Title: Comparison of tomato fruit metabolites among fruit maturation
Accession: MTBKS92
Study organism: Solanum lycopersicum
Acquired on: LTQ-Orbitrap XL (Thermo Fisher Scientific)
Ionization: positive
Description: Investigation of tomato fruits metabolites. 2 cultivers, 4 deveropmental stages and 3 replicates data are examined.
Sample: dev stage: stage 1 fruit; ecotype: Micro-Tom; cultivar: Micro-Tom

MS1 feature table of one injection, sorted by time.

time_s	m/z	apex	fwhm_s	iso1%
568	442.101	4.4e4	23	-
570	352.160	1.3e5	17	18
570	194.081	1.3e5	22	-
570	438.233	8.7e4	15	19
570	444.207	7.3e4	21	21
570	276.180	6.3e4	20	-
570	173.081	4.1e4	20	-
570	251.034	3.4e4	22	-
570	241.107	3.1e4	17	-
572	792.292	1.3e5	10	36
574	517.155	9.5e4	17	24
574	293.161	9.3e4	15	19
574	325.092	3.1e4	20	-
576	153.127	1.3e5	23	14
576	351.201	7.6e4	11	-
576	171.138	6.4e4	19	-
576	333.191	4.2e4	13	-
576	265.023	3.0e4	22	-
578	413.141	2.1e5	15	15
578	343.102	3.4e4	15	-
578	161.044	3.3e4	20	-
580	235.184	5.7e4	51	-
580	281.099	4.8e4	15	-
580	1146.754	3.7e4	26	-
580	181.050	3.2e4	15	-
581	172.175	8.1e4	13	26
581	163.662	6.6e4	13	-
581	343.343	4.1e4	14	-
581	280.995	4.0e4	22	-
583	302.123	1.4e5	12	16
583	392.191	6.2e4	37	-
585	285.097	1.0e5	16	16
585	568.260	8.9e4	14	27
585	379.136	3.7e4	9	-
585	248.128	3.2e4	11	-
587	433.170	3.4e4	14	-
588	171.149	3.1e5	1215	-
588	177.055	1.3e5	16	10
588	430.228	6.1e4	12	-
588	274.165	4.5e4	355	-
